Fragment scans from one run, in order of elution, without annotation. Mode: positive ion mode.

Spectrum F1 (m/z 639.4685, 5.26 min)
[89.0236 = 16 / 99.0473 = 29 / 115.0439 = 29 / 117.0601 = 14 / 133.0591 = 13 / 157.0962 = 100 / 314.1590 = 18 / 613.3727 = 20 / 613.7042 = 24 / 614.0359 = 18 / 635.9006 = 34 / 636.4014 = 54 / 636.9094 = 28 / 637.4163 = 13]

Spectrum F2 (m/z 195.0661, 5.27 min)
[70.0263 = 2 / 83.0234 = 7 / 95.0263 = 2 / 98.0254 = 6 / 108.0247 = 2 / 109.0072 = 3 / 110.0396 = 25 / 123.0129 = 14 / 138.0383 = 100 / 139.0402 = 3 / 154.0479 = 4 / 169.1063 = 2 / 195.0657 = 26]

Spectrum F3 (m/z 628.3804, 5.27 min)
[70.0262 = 4 / 89.0251 = 6 / 133.0565 = 15 / 166.0641 = 6 / 177.0882 = 5 / 188.0821 = 6 / 229.1368 = 10 / 244.1105 = 4 / 591.3683 = 6 / 591.8703 = 8 / 592.3766 = 6 / 599.0284 = 8 / 625.0383 = 12 / 628.3829 = 100]

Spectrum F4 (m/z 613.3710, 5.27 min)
[89.0249 = 5 / 117.0602 = 3 / 120.0503 = 4 / 133.0566 = 12 / 166.0664 = 4 / 177.0889 = 3 / 188.0816 = 3 / 244.1117 = 11 / 341.1693 = 7 / 569.3536 = 3 / 577.3712 = 4 / 607.8223 = 3 / 610.3547 = 5 / 613.3799 = 100]

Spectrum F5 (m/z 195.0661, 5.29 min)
[70.0254 = 6 / 83.0234 = 10 / 98.0277 = 4 / 109.0055 = 2 / 110.0392 = 16 / 111.0229 = 2 / 123.0116 = 14 / 124.0817 = 3 / 138.0377 = 100 / 139.0410 = 6 / 154.0490 = 5 / 195.0667 = 27]

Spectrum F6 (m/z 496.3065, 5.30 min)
[70.0278 = 1 / 117.0254 = 1 / 133.0581 = 1 / 211.1240 = 1 / 238.2349 = 1 / 239.1422 = 1 / 240.1469 = 1 / 252.1162 = 1 / 438.2834 = 1 / 460.7957 = 1 / 467.3046 = 7 / 467.8059 = 2 / 494.3894 = 1 / 496.3072 = 100]

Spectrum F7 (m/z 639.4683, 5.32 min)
[89.0239 = 22 / 99.0463 = 27 / 115.0429 = 26 / 117.0598 = 17 / 133.0563 = 31 / 157.0966 = 100 / 158.0990 = 14 / 314.1578 = 18 / 606.3759 = 25 / 623.3702 = 16 / 623.6240 = 16 / 635.9016 = 42 / 636.4047 = 51 / 636.8935 = 22]

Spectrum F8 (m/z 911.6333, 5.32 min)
[909.5836 = 1 / 911.6327 = 100]

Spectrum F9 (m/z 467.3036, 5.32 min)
[466.2781 = 1 / 466.7854 = 1 / 467.2319 = 1 / 467.3029 = 100]

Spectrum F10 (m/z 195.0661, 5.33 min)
[83.0225 = 4 / 98.0261 = 3 / 109.0074 = 6 / 110.0395 = 23 / 111.0239 = 2 / 123.0130 = 16 / 124.0818 = 3 / 138.0380 = 100 / 139.0407 = 5 / 154.0483 = 3 / 169.1108 = 3 / 195.0656 = 28]

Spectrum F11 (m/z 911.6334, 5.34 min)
[909.5808 = 2 / 911.6328 = 100]

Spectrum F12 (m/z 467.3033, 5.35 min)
[117.0592 = 1 / 464.2982 = 1 / 467.3030 = 100]

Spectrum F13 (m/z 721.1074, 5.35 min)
[89.0247 = 3 / 133.0574 = 7 / 144.0500 = 3 / 166.0665 = 4 / 177.0885 = 5 / 210.0967 = 2 / 676.7471 = 3 / 677.0803 = 5 / 677.4106 = 2 / 691.4213 = 6 / 691.7543 = 5 / 692.0868 = 3 / 719.4919 = 2 / 721.1061 = 100]

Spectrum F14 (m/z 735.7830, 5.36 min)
[89.0245 = 4 / 133.0570 = 7 / 144.0491 = 5 / 166.0649 = 3 / 177.0900 = 5 / 691.4213 = 8 / 691.7576 = 9 / 692.0867 = 4 / 706.0967 = 6 / 706.4276 = 6 / 706.7645 = 5 / 733.4167 = 7 / 733.9156 = 4 / 735.7813 = 100]

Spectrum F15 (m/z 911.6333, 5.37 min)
[909.5871 = 2 / 911.6327 = 100]

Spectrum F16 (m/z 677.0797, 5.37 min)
[89.0246 = 3 / 133.0574 = 6 / 144.0497 = 3 / 166.0654 = 3 / 177.0897 = 3 / 188.0818 = 2 / 210.0951 = 2 / 632.7175 = 2 / 633.0517 = 1 / 647.3920 = 4 / 647.7256 = 4 / 648.0596 = 3 / 648.3968 = 1 / 677.0787 = 100]

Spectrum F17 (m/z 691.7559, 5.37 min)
[89.0245 = 3 / 133.0567 = 5 / 144.0492 = 3 / 166.0661 = 3 / 177.0894 = 5 / 428.2066 = 4 / 647.3912 = 4 / 647.7283 = 4 / 662.0661 = 4 / 662.4031 = 7 / 662.7357 = 4 / 689.3867 = 4 / 689.8868 = 2 / 691.7540 = 100]

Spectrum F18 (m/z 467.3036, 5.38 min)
[464.2939 = 1 / 467.3033 = 100]

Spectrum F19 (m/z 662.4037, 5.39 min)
[89.0243 = 5 / 133.0574 = 6 / 144.0495 = 3 / 166.0660 = 3 / 177.0879 = 4 / 188.0811 = 3 / 244.1117 = 3 / 341.1730 = 4 / 632.7178 = 6 / 633.0538 = 5 / 633.3833 = 2 / 659.4360 = 13 / 660.4381 = 6 / 662.4031 = 100]

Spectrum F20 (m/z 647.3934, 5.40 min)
[89.0244 = 3 / 133.0571 = 6 / 144.0490 = 2 / 166.0647 = 2 / 177.0887 = 4 / 188.0819 = 2 / 428.2078 = 2 / 603.3634 = 2 / 618.0402 = 4 / 618.3759 = 4 / 645.3746 = 3 / 645.7161 = 2 / 645.8639 = 2 / 647.3921 = 100]

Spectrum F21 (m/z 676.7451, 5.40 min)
[89.0237 = 4 / 133.0576 = 5 / 144.0490 = 5 / 166.0653 = 3 / 177.0885 = 4 / 632.7189 = 5 / 633.0524 = 4 / 633.3915 = 2 / 647.3912 = 7 / 647.7281 = 6 / 648.0622 = 5 / 673.4346 = 3 / 674.3873 = 2 / 676.7439 = 100]

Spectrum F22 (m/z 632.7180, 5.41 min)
[89.0244 = 3 / 133.0573 = 6 / 144.0494 = 3 / 166.0665 = 4 / 177.0885 = 4 / 188.0806 = 2 / 221.1183 = 1 / 588.6864 = 2 / 603.3622 = 4 / 603.6995 = 3 / 629.4102 = 4 / 630.7032 = 1 / 631.0434 = 2 / 632.7173 = 100]

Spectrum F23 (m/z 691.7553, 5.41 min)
[89.0240 = 4 / 133.0575 = 5 / 144.0494 = 4 / 166.0648 = 3 / 177.0890 = 5 / 323.1606 = 3 / 331.1515 = 4 / 428.2075 = 10 / 647.3912 = 7 / 647.7288 = 6 / 648.0610 = 4 / 662.0703 = 6 / 662.4030 = 7 / 691.7548 = 100]

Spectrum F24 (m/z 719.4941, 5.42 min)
[677.4406 = 1 / 715.9390 = 1 / 716.4592 = 2 / 716.9630 = 1 / 717.4637 = 1 / 719.4937 = 100]

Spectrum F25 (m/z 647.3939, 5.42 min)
[89.0250 = 5 / 133.0570 = 6 / 144.0491 = 5 / 166.0650 = 3 / 177.0893 = 3 / 244.1114 = 2 / 428.2055 = 3 / 618.0402 = 4 / 618.3766 = 5 / 618.7148 = 3 / 643.9130 = 2 / 644.3558 = 2 / 645.3696 = 4 / 647.3925 = 100]

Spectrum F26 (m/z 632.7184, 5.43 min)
[89.0248 = 3 / 133.0572 = 8 / 144.0492 = 4 / 166.0647 = 4 / 177.0886 = 5 / 188.0807 = 2 / 589.0198 = 2 / 603.3678 = 3 / 603.6984 = 4 / 604.0317 = 2 / 628.9089 = 2 / 629.4072 = 5 / 629.9156 = 2 / 632.7176 = 100]

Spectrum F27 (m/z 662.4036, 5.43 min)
[89.0236 = 5 / 133.0574 = 7 / 177.0892 = 6 / 244.1133 = 10 / 341.1703 = 11 / 618.0414 = 8 / 618.3742 = 5 / 632.7175 = 8 / 633.0491 = 8 / 659.4324 = 16 / 660.1439 = 5 / 660.3910 = 24 / 660.8861 = 7 / 662.4022 = 100]

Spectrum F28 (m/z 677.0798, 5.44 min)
[89.0240 = 6 / 133.0578 = 6 / 188.0813 = 4 / 244.1131 = 5 / 632.7170 = 8 / 633.0480 = 6 / 642.4029 = 5 / 647.3947 = 5 / 647.7282 = 5 / 648.0582 = 5 / 673.9355 = 4 / 674.3856 = 7 / 675.4048 = 5 / 677.0776 = 100]

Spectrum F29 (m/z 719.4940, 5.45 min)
[677.4465 = 1 / 717.4530 = 1 / 719.4937 = 100]

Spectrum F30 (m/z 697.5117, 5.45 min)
[99.0468 = 20 / 115.0442 = 22 / 117.0592 = 15 / 157.0965 = 100 / 158.0999 = 11 / 428.2088 = 9 / 664.9246 = 7 / 676.7433 = 11 / 677.0818 = 11 / 693.9252 = 20 / 694.4507 = 58 / 694.9493 = 31 / 695.4404 = 33 / 695.9434 = 21]

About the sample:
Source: Paenibacillus
Acquired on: impact HD
Run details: material: bacterial culture extract; medium: BHI; time: 48 h
Title: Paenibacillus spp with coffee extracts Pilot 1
